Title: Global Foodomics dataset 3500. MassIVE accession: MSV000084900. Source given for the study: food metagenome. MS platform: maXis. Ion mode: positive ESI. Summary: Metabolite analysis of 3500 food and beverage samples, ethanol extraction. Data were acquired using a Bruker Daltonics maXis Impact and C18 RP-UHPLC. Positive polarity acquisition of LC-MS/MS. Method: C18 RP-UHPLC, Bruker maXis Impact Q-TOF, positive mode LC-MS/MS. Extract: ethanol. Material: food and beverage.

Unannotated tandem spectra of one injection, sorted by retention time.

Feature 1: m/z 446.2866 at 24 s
85.0289; 116 | 137.0453; 122 | 159.0655; 134 | 218.1376; 1000 | 219.1421; 144 | 229.1525; 184

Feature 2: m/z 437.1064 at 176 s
108.0441; 117 | 124.0871; 371 | 156.0112; 271 | 186.0333; 210 | 204.0436; 640 | 205.0454; 63 | 213.1134; 90 | 215.1335; 73 | 231.9979; 49 | 279.0896; 786 | 280.0925; 120 | 298.0634; 202 | 307.0691; 137 | 317.0367; 337 | 319.0314; 50 | 335.0477; 813 | 336.0522; 119 | 337.0298; 54 | 353.0603; 404 | 354.0633; 117 | 371.0689; 1000 | 372.0731; 124 | 373.0746; 67 | 392.1498; 43

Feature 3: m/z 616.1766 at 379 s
393.9671; 18 | 415.9768; 14 | 437.1962; 62 | 438.1992; 18 | 455.9929; 16 | 475.9874; 20 | 477.9871; 38 | 540.0032; 86 | 543.1484; 14 | 555.1624; 17 | 557.1655; 292 | 558.0174; 31 | 558.1681; 113 | 559.1699; 28 | 614.1858; 42 | 616.1761; 1000

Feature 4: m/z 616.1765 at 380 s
331.9561; 16 | 393.9717; 18 | 455.9788; 16 | 477.9929; 33 | 540.0034; 53 | 555.1674; 25 | 557.1636; 350 | 558.0171; 37 | 558.1677; 129 | 559.1707; 27 | 614.1792; 69 | 616.1763; 1000

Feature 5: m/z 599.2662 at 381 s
142.9393; 129 | 144.9314; 51 | 311.1262; 1000 | 312.1278; 182 | 313.1241; 90 | 599.2649; 69

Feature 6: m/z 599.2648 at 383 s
142.9389; 324 | 311.1267; 1000 | 312.1310; 214 | 313.1235; 59 | 329.1349; 45

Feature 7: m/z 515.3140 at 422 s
86.0977; 45 | 104.1066; 307 | 146.9829; 204 | 184.0729; 73 | 313.2735; 205 | 314.2784; 54 | 459.2472; 1000 | 460.2519; 126 | 478.3308; 42

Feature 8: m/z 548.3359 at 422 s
104.1070; 126 | 184.0732; 1000 | 185.0751; 60 | 546.3568; 124

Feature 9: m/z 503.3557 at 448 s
104.1082; 43 | 181.0244; 112 | 184.0747; 179 | 240.1012; 47 | 503.3547; 1000

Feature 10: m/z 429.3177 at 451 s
85.0284; 47 | 309.2809; 185 | 427.3578; 64 | 429.3194; 1000

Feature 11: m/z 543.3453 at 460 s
104.1067; 319 | 146.9820; 146 | 184.0724; 129 | 341.3059; 194 | 487.2787; 1000 | 488.2865; 170 | 543.3374; 50

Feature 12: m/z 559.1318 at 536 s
223.0652; 67 | 224.0637; 71 | 225.0377; 64 | 225.0598; 59 | 227.0380; 38 | 285.0103; 68 | 299.0589; 35 | 301.0605; 76 | 355.0709; 50 | 357.0667; 91 | 373.0797; 33 | 559.1310; 1000

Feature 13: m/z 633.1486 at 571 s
167.0543; 21 | 223.0630; 64 | 224.0667; 48 | 225.0453; 58 | 282.0544; 29 | 283.0459; 23 | 285.0091; 73 | 287.0027; 58 | 299.0607; 87 | 300.0628; 20 | 301.0612; 57 | 355.0686; 106 | 356.0692; 91 | 357.0672; 211 | 358.0658; 44 | 359.0319; 28 | 360.0263; 23 | 361.0245; 36 | 372.1016; 33 | 375.0831; 22 | 431.0899; 23 | 633.1494; 1000

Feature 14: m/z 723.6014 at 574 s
184.0734; 16 | 723.6005; 1000

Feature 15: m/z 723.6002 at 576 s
184.0744; 111 | 723.6015; 1000

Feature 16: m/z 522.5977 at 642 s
184.0734; 89 | 190.9009; 41 | 522.5970; 1000

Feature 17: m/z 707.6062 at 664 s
599.4973; 9 | 705.5895; 18 | 707.6073; 1000

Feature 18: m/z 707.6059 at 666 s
599.5012; 40 | 705.5917; 86 | 707.6063; 1000

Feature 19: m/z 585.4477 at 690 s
298.3115; 107 | 299.3109; 39 | 311.2961; 75 | 529.3878; 59 | 582.5816; 101 | 583.5834; 117 | 585.4492; 1000

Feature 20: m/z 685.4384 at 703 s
684.4567; 27 | 685.4351; 1000

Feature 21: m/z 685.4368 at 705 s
685.4362; 1000

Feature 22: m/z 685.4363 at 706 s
685.4362; 1000

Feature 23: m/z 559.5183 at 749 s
123.0414; 31 | 559.5172; 1000

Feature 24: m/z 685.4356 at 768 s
617.5142; 33 | 685.4398; 1000

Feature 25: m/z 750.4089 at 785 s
295.8920; 44 | 709.3804; 1000 | 710.3868; 448 | 711.3770; 479 | 712.3849; 188
